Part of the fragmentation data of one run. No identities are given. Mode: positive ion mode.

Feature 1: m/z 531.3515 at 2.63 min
486.2900	100
487.2914	37
292.1707	31
336.2000	15
248.1512	15
516.3240	14
458.2877	12
160.0970	9
249.1509	8
190.1160	7
468.2503	7
517.3099	6
529.5012	6
146.0824	6
204.1252	6
264.1758	6
309.2142	6
529.3187	5
448.8506	5
293.1683	5
202.1395	5
322.1942	5
380.2206	5
119.0816	5
147.0713	5
296.1714	5
352.2328	5
322.0296	4
468.3011	4
325.1747	4

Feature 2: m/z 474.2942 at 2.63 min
474.2957	100
429.2419	56
133.0887	23
235.1160	16
228.1202	14
157.0569	11
455.9085	11
355.6587	11
322.1802	10
103.0400	10
457.2881	10
207.1443	10
440.0669	9
306.1177	9
415.9740	9
439.2058	8
191.0969	7
431.2346	7
407.2021	7
266.1750	7
415.8188	6
456.2863	5
239.0264	5
411.2284	4
410.2605	4
383.2206	3
114.0934	3
141.8819	2

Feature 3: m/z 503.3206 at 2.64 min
486.2907	100
248.1489	53
487.3329	44
487.2817	29
292.1682	25
498.7478	25
133.1032	23
240.0582	20
204.1299	18
291.0417	18
330.6866	17
337.2131	16
457.3441	15
116.0667	15
204.1086	15
380.2099	15
309.0654	14
501.2567	13
145.0410	13
249.1625	13
336.2168	13
336.1911	13
486.3531	13
336.1628	12
388.0990	11
392.2286	11
357.0006	11
221.1443	11
230.0746	11
301.9296	10
486.2169	10
488.2464	9
458.3037	8
424.2568	7
158.0863	7
468.2799	7

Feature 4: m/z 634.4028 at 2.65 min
634.3992	100
573.3447	19
472.4714	18
569.2868	18
564.9187	17
164.9263	15
546.3494	14
249.0836	14
308.1901	14
198.8869	13
352.2306	12
226.1054	12
207.1080	11
272.1567	11
264.2030	10
268.1545	10
472.9561	10
95.0508	9
632.3411	9
313.2154	9
508.2589	9
345.9050	8
374.0203	8
237.1342	8
631.3362	7
600.3026	6
545.0134	6
468.2909	5
308.2345	4
108.1475	3
431.0699	3
429.0099	3

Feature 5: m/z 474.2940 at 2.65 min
474.2935	100
456.2783	24
167.1193	23
341.0693	23
103.0731	22
159.9703	21
334.1080	19
271.1140	18
457.1892	17
175.0981	17
237.1402	16
305.0926	16
435.1623	16
455.3456	15
472.2747	14
376.0917	14
458.2949	13
199.1811	12
301.0941	10
429.2271	10
434.1977	9
431.2271	7
230.0957	6

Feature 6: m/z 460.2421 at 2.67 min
460.2369	100
397.1984	78
443.2215	77
444.2214	68
103.0419	44
235.1173	33
397.2349	31
147.0689	28
420.1720	28
195.1332	26
133.0973	25
191.0961	25
361.7377	25
443.2645	24
445.2756	22
279.1512	20
237.0314	19
131.0750	19
443.1812	19
457.2239	18
190.0428	18
271.1498	17
386.1774	17
212.1017	16
415.2559	16
454.1808	16
234.1525	15
379.1841	15
194.1235	15
271.1171	15
425.2589	14
263.1449	14
297.0818	13
338.2342	13
458.3275	12
394.9113	5

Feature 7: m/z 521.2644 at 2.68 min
521.2641	100
501.2978	46
501.3358	28
218.1313	26
395.2485	26
502.3137	24
259.1063	22
353.2001	21
518.2625	20
367.1954	19
305.1537	18
83.0495	18
241.1071	17
263.1648	17
464.2398	15
501.2344	15
262.1649	15
503.3225	14
228.1541	14
227.0444	14
439.2820	14
519.2686	12
255.2376	11
483.2690	11
350.2194	11
483.3136	10
481.8580	10
491.9677	10
428.9396	10
264.1587	9
465.2482	9
397.3375	8
487.2303	8
500.3201	7
384.1815	7
299.1207	4

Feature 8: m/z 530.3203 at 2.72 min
530.3141	100
292.1744	43
248.1493	31
336.1985	31
380.2269	30
204.1256	24
502.3318	12
381.2336	10
486.2865	10
249.1537	10
264.1799	9
293.1743	9
514.2936	8
338.1921	8
177.1357	7
424.2550	7
116.0700	6
519.2696	6
228.1260	6
160.0971	6
381.2101	5
352.2200	5
246.2412	5
302.1297	5
133.0905	5
429.7245	5
353.2272	5
442.2658	5
271.1705	5
425.2648	4
497.2316	4
248.1062	4
503.3344	4
458.3249	4
176.1278	4
292.2173	4

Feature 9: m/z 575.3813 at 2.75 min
530.3243	100
560.3398	62
334.2534	43
572.2913	36
169.0806	35
149.0770	32
228.1163	31
292.1679	31
398.2149	26
532.2979	25
531.3688	24
400.1895	23
215.1113	22
529.2430	22
528.2469	21
480.9014	21
248.1506	20
336.1951	19
433.2075	19
389.1848	18
500.0201	18
477.9731	18
573.3090	17
262.1170	17
323.1845	17
509.7578	17
246.8358	17
542.3091	16
458.5171	16
213.1273	15
540.1940	14
405.0977	14
377.1698	13
478.1848	13
204.1204	13
458.2966	13

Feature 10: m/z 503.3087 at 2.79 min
503.3058	100
133.0864	49
177.1115	27
221.1361	12
89.0631	12
265.1605	10
459.2943	8
117.0899	6
415.2526	6
100.0763	6
129.1024	5
470.2956	5
134.0887	4
309.1813	4
323.1742	4
488.3063	4
175.0948	4
469.2727	4
327.2121	4
455.3375	4
103.0425	3
456.2857	3
205.1160	3
87.0507	3
176.1044	3
298.0494	3
486.4025	3
487.2791	3
328.2013	3
484.2829	3
171.9899	3
211.1754	2
501.3174	2
223.1419	2
397.2544	2
353.2353	2

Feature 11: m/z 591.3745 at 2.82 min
574.3317	100
575.3408	46
336.1961	36
380.2212	26
292.1800	26
546.3372	16
468.2688	14
160.0957	13
337.1977	11
98.0720	11
248.1518	10
469.2856	10
120.0731	9
166.0859	8
542.2448	8
161.1024	8
577.8214	8
485.1468	8
424.2372	8
547.3828	8
381.2409	8
576.3480	8
159.1142	7
167.1038	7
362.1316	7
525.2910	7
513.3291	7
185.0878	6
147.1132	6
169.1240	6
382.2212	6
545.3897	6
427.1269	6
348.2042	5
176.1259	5
536.9746	5

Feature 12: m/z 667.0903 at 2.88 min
622.0236	100
619.3733	29
623.0223	23
618.3704	19
620.3773	14
380.2308	13
648.3802	10
609.0952	9
220.1347	9
568.3356	8
249.1483	8
469.2730	7
303.1181	7
248.9246	7
535.1947	7
374.9711	7
657.9694	7
578.8287	7
248.9752	6
267.9417	6
477.9853	6
338.2000	6
424.2867	6
472.1830	6
621.4279	6
322.1790	6
160.0928	6
231.1425	6
293.1667	6
542.2982	6
292.1736	5
331.9598	5
411.2427	5
610.3546	5
612.0474	5
228.9886	5

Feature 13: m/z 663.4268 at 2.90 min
618.3690	100
622.0247	97
300.1505	23
525.2874	21
265.1812	18
518.7302	18
424.2751	17
317.1368	17
648.3861	16
389.2609	15
202.1393	15
269.9334	15
115.0333	15
328.1477	15
194.1370	14
351.9689	14
652.6388	14
370.1567	13
373.9714	13
366.2223	13
601.3734	12
648.3585	12
571.8568	12
493.9976	12
382.2672	11
336.1987	10
661.7515	10
391.9706	10
413.9801	10
292.1676	10
632.3544	9
558.0246	9
512.2992	8
504.0060	8
582.9462	8
454.2918	8

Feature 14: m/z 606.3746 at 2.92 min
603.8417	100
596.3200	94
107.0511	90
469.9221	86
177.1105	84
219.0131	82
196.9648	80
571.1872	78
134.0905	77
133.0807	75
135.0882	75
158.1087	72
268.1296	72
266.9260	71
505.1475	70
603.3317	68
487.0123	66
253.8800	65
604.3596	62
397.2336	61
286.1380	59
473.2519	58
306.0520	57
375.0265	55
588.3472	55
363.9031	53
340.0289	51
500.1048	46
237.0301	44
103.0334	35
562.2751	26
413.3967	23

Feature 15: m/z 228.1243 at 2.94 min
204.9614	100
186.9542	59
182.9874	55
109.1048	49
107.0714	44
155.0692	42
187.9875	29
175.1512	28
80.9543	12
111.1172	11

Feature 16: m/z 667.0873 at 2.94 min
622.0309	100
623.0303	16
381.2284	6
264.1904	6
309.9475	6
136.1219	5
478.0047	5
539.9875	5
270.9156	5
455.9880	5
208.9659	5
352.7131	4
329.9687	4
375.0435	4
477.0795	4
227.9376	4
306.8821	4
225.9123	4
261.1485	4
540.9875	4
558.0303	4

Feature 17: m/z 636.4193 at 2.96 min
636.4152	100
591.3588	12
133.0844	10
177.1088	9
592.3628	8
538.1797	6
548.3295	5
582.9670	4
182.1094	4
393.7112	4
618.3913	4
351.2231	4
295.1410	4
552.2534	4
221.1412	4
295.0545	4
372.1016	4
516.5741	4
356.9792	3
633.1661	3
554.9274	3
297.0426	3
461.2705	3
485.2939	3
228.1183	3
297.1305	3
175.0943	3
314.2108	3
399.9282	3
331.1683	3
471.0551	3
498.8039	2
547.3396	2
503.3169	2
219.1184	2
592.6031	2

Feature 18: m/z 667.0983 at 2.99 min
622.0343	100
333.9479	12
623.0474	12
441.2643	8
502.8034	8
511.8808	8
294.1016	7
113.0586	7
648.4060	7
491.2176	7
442.0158	7
225.9305	6
478.0201	6
511.9244	6
352.1223	6
373.9671	6
228.1169	6
289.9445	6
97.0598	6
307.0368	5
519.9893	5
624.0632	5
370.9467	5
588.2017	5
636.3336	5
228.9069	5
352.9335	5
248.9249	5
393.9663	4
394.9672	4
447.2390	4
541.0128	4
580.4702	4
262.1520	4

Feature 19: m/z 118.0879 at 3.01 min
118.0863	100
118.5139	11
118.2132	9

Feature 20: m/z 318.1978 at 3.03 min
177.1121	100
133.0841	95
89.0585	50
193.0481	33
107.0750	27
155.1004	26
107.0841	24
300.1588	23
178.1082	22
199.1305	21
255.1685	21
311.1761	17
155.0739	17
186.0505	17
222.1332	15
311.2195	15
203.0588	14
194.0459	13
316.0579	13
173.1322	12
254.1446	12
279.2371	11
261.0420	10
243.1810	6
224.0180	4

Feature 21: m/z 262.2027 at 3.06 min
206.1378	100
158.0385	20
262.2014	14
188.1276	11
207.1381	8
160.0331	6
84.0488	5
170.1129	5
225.0101	5
227.1277	4

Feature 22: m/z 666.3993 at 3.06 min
666.3936	100
622.0398	91
649.3732	30
623.0413	22
660.4954	14
177.1152	13
650.3842	12
413.9729	9
115.0747	8
175.1083	8
662.9165	8
557.7078	8
355.9397	8
540.0129	8
309.9614	8
435.2276	8
470.3387	8
477.9919	8
212.1464	8
624.0972	8
208.1261	7
194.0884	7
333.0352	7
285.1859	7
133.0950	7
103.0432	7
373.9897	7
110.0749	7
455.9857	7
129.1130	7
164.9165	6
326.8976	6
266.9177	6
347.1709	6
539.9832	6
425.1778	6

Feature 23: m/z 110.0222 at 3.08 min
110.0192	100
96.0155	30
90.9547	10
91.9987	5

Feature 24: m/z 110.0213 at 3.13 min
98.5127	100
110.0212	31

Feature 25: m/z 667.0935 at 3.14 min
622.0336	100
623.0364	14
540.0146	13
665.2388	9
211.1161	7
250.1856	6
228.1182	5
246.1910	5
217.1354	5
632.0527	5
646.0585	5
595.2681	5
204.9789	5
416.1863	4
558.0040	4
303.9834	4
346.1893	4
311.9507	4
368.2165	4

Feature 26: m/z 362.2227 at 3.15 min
133.0873	100
89.0581	82
177.1099	77
193.0447	43
199.1269	40
155.0994	34
80.0554	31
203.1326	29
218.1430	28
221.1372	25
298.0731	25
103.0409	24
255.2227	23
237.0818	22
249.1866	22
175.0923	21
194.0536	19
283.1656	19
327.1213	19
259.1734	18
134.0873	16
159.1154	16
343.1494	16
222.1379	14
261.1223	14
280.1599	14
360.2379	11

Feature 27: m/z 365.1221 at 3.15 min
365.1229	100
89.0616	32
133.0897	24
90.0698	14
346.1556	13
314.1444	10
329.0524	10
203.9168	9
316.6567	5
279.1220	3

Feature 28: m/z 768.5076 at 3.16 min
768.5064	100
766.7046	39
133.0872	28
764.8970	23
89.0668	20
424.2755	19
152.0386	19
267.0935	18
140.0741	18
622.8332	17
340.9868	17
648.3716	15
612.1177	15
375.2280	15
371.1627	14
471.0581	14
325.2538	14
538.9416	13
582.8415	12
758.8547	12
353.1913	12
412.2357	12
620.0937	11
659.2303	11
425.3051	10
325.8409	9
177.1001	9
707.2402	9
334.2136	8
749.1021	7
517.7875	6
751.0018	6
766.3947	6
522.9005	5
735.9038	5
376.0974	4

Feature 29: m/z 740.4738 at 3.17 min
740.4767	100
133.0882	31
89.0612	24
723.4543	19
397.2305	15
724.4780	14
723.3677	12
81.0357	12
456.2969	12
475.1850	12
725.5176	12
465.7285	11
481.8535	11
364.1718	11
103.0391	10
381.2423	10
367.1485	10
485.2935	10
729.8458	9
351.9969	9
368.8900	9
650.8928	9
679.1898	9
253.1249	8
280.1165	8
534.9989	8
691.8170	8
361.8761	8
411.0291	8
723.3144	8
316.1774	8
494.7645	8
466.9905	7
660.1819	7
725.4510	7
466.2413	7

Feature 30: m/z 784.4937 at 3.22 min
784.5008	100
355.1940	19
767.4708	19
230.0778	15
725.4630	15
491.4074	14
495.9174	14
768.5585	13
204.0908	13
776.3723	13
782.4714	12
361.9637	11
526.0739	11
750.9999	11
175.0653	11
625.5379	11
131.0679	11
487.4891	10
130.0499	10
431.1560	9
768.4579	9
428.1587	8
774.2095	8
329.0701	8
636.8613	8
723.3945	8
470.2372	7
520.7914	7
376.8535	6
133.0867	6
530.3215	6
749.4171	6
534.8947	6
545.8233	5
770.2596	5
357.1944	4

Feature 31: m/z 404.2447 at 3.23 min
89.0630	100
193.0430	84
221.1397	77
395.2272	71
226.1046	63
387.1724	52
245.1133	51
176.8256	50
177.1126	50
133.0849	45
186.0874	44
131.0882	40
321.2107	39
213.1216	38
358.3151	37
340.0079	36
265.1576	35
178.1091	34
331.1835	30
348.1291	30
184.0674	30
395.2733	30
402.2317	30
393.1936	28
401.7088	14

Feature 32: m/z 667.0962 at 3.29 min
622.0339	100
623.0448	19
664.3318	12
416.0864	11
349.9703	10
475.9934	10
229.1530	10
476.1344	10
645.3137	9
488.7895	9
191.9671	9
227.9920	8
589.8304	8
346.1318	8
452.9493	8
334.1655	8
243.9312	8
486.8795	8
288.9428	8
287.9380	7
538.0236	7
521.9470	7
629.9705	7
512.8925	7
614.7899	7
334.1389	6
391.1605	6
588.7435	6
414.9864	6
626.0930	6
290.9093	6
398.1441	6
419.2097	6
540.0042	6
515.1904	6
641.1566	6

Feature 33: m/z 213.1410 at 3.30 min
213.1445	100
131.9270	67
189.0269	38
105.0695	38
196.1330	26
111.0977	12
153.0659	9
125.1497	8

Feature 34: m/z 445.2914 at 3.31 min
133.0898	100
436.7762	68
89.0593	50
427.2862	50
177.1107	47
437.7757	46
437.2666	41
428.2546	39
439.2440	33
254.1575	32
327.1890	31
130.0555	28
161.1958	28
429.7739	23
188.1104	23
398.6517	23
439.1685	21
428.7625	21
205.1484	21
90.0686	20
228.8116	20
244.1580	20
384.7224	20
283.1934	19
147.1035	19
412.1515	19
194.8389	18
117.0884	18
429.2950	18
137.0950	16
340.1223	16
379.0077	16
146.0902	16
207.2073	16
439.6908	15
200.1368	15

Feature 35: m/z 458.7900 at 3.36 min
133.0848	100
89.0599	61
458.7952	55
177.1152	35
199.1290	34
441.2672	31
90.0676	31
295.6964	27
210.1226	26
353.2270	25
178.1227	25
175.0953	24
131.0690	23
399.9297	23
450.2841	23
361.1188	21
195.1229	21
221.1377	20
166.0541	20
400.1970	20
213.1234	19
87.0672	19
155.0974	19
348.7576	18
376.1535	18
307.1338	17
161.0697	16
457.1891	16
351.1977	16
117.0517	16
283.9614	16
399.1358	15
367.9358	14
213.0580	14
309.1721	14

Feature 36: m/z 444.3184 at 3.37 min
427.3052	100
306.1488	55
419.2150	55
325.0434	54
89.0581	49
431.1878	45
350.7729	45
256.0118	40
299.1905	36
430.0946	36
193.0534	33
146.0619	33
147.1009	31
133.0859	31
145.0725	30
205.1400	30
383.2595	27
442.2017	27
249.1818	26
208.1276	25
425.2741	25
311.8817	22
407.1099	5

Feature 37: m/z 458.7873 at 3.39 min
441.2571	100
177.1155	81
117.0618	73
208.1321	68
243.1540	67
384.1925	63
303.0134	56
432.1390	56
311.2386	53
277.1477	49
189.1160	48
147.1028	46
217.1106	46
336.1093	46
416.2761	46
278.1618	45
405.0335	42
380.0171	37
218.1739	35
382.2636	32
309.1928	30
253.1699	28
233.1401	26
184.8929	23
361.1570	23
205.1550	22
224.8181	21
200.0591	18
223.2767	15
243.9855	8
323.3745	8
103.0726	7

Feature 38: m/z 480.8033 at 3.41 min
89.0587	100
133.0867	93
480.7990	46
177.1145	32
221.1380	31
265.1559	27
450.2585	26
293.0756	25
243.1556	25
309.1745	23
298.1602	22
435.1029	22
308.0209	21
385.0926	21
274.1818	20
453.2339	20
479.2561	20
395.1620	19
212.8496	19
472.7780	18
473.2808	17
396.9676	17
195.1368	17
472.2769	17
361.1789	16
318.8460	16
472.3109	15
466.1111	15
397.2445	15
417.9871	15
478.2444	14
199.1104	14
327.1968	13
339.9768	13
229.0827	13
363.7893	13

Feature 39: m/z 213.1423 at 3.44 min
213.1396	100
131.9305	16
149.1039	12
197.1188	10
195.1148	10
111.0384	4

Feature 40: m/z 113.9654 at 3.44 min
114.0924	100
113.9922	18
113.9615	14

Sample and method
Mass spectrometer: maXis
Preparation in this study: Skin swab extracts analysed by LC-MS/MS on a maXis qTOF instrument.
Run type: pooled QC
Project: skin swabs
